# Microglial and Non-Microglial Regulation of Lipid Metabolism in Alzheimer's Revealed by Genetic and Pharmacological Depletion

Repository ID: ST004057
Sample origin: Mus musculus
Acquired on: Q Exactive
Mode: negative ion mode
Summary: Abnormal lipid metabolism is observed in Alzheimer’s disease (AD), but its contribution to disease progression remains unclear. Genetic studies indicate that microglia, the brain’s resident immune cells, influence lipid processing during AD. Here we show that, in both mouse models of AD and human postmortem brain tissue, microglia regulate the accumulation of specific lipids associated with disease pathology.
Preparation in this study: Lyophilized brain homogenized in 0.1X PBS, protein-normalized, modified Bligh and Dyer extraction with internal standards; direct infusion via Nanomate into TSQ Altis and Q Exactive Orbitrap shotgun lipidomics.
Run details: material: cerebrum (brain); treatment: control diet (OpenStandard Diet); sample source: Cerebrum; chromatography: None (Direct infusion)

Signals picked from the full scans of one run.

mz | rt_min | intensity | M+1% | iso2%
669.344 | 3.84 | 6.8e3 | - | -
792.951 | 3.84 | 7.3e3 | - | -
745.483 | 3.84 | 6.6e3 | - | -
708.944 | 3.85 | 9.0e3 | - | -
659.447 | 3.85 | 8.5e3 | - | -
592.404 | 3.85 | 6.7e3 | - | -
666.316 | 3.85 | 5.3e3 | - | -
850.520 | 3.86 | 7.8e3 | - | -
863.608 | 3.87 | 8.2e3 | - | -
843.530 | 3.87 | 7.8e3 | - | -
888.556 | 3.87 | 7.7e3 | - | -
557.331 | 3.88 | 9.5e3 | - | -
777.510 | 3.88 | 8.3e3 | - | -
818.485 | 3.88 | 7.7e3 | - | -
834.582 | 3.88 | 7.1e3 | - | -
886.604 | 3.88 | 6.8e3 | - | -
957.786 | 3.88 | 6.4e3 | - | -
582.295 | 3.88 | 5.5e3 | - | -
969.944 | 3.89 | 9.1e3 | - | -
600.944 | 3.89 | 8.7e3 | - | -
719.467 | 3.89 | 6.6e3 | - | -
673.391 | 3.89 | 5.9e3 | - | -
727.349 | 3.89 | 5.7e3 | - | -
782.406 | 3.90 | 9.1e3 | - | -
767.562 | 3.90 | 8.1e3 | - | -
703.472 | 3.90 | 7.3e3 | - | -
601.950 | 3.90 | 7.2e3 | - | -
670.941 | 3.90 | 7.1e3 | - | -
867.928 | 3.90 | 6.6e3 | - | -
607.359 | 3.90 | 5.9e3 | - | -
554.968 | 3.90 | 5.8e3 | - | -
636.954 | 3.91 | 7.9e3 | - | -
840.932 | 3.91 | 6.9e3 | - | -
956.940 | 3.91 | 6.1e3 | - | -
580.279 | 3.91 | 8.3e3 | - | -
640.290 | 3.91 | 7.4e3 | - | -
872.837 | 3.91 | 6.6e3 | - | -
654.351 | 3.93 | 5.8e3 | - | -
837.620 | 3.95 | 6.1e3 | - | -
828.510 | 3.96 | 6.0e3 | - | -
886.604 | 3.97 | 5.9e3 | - | -
558.331 | 3.97 | 8.1e3 | - | -
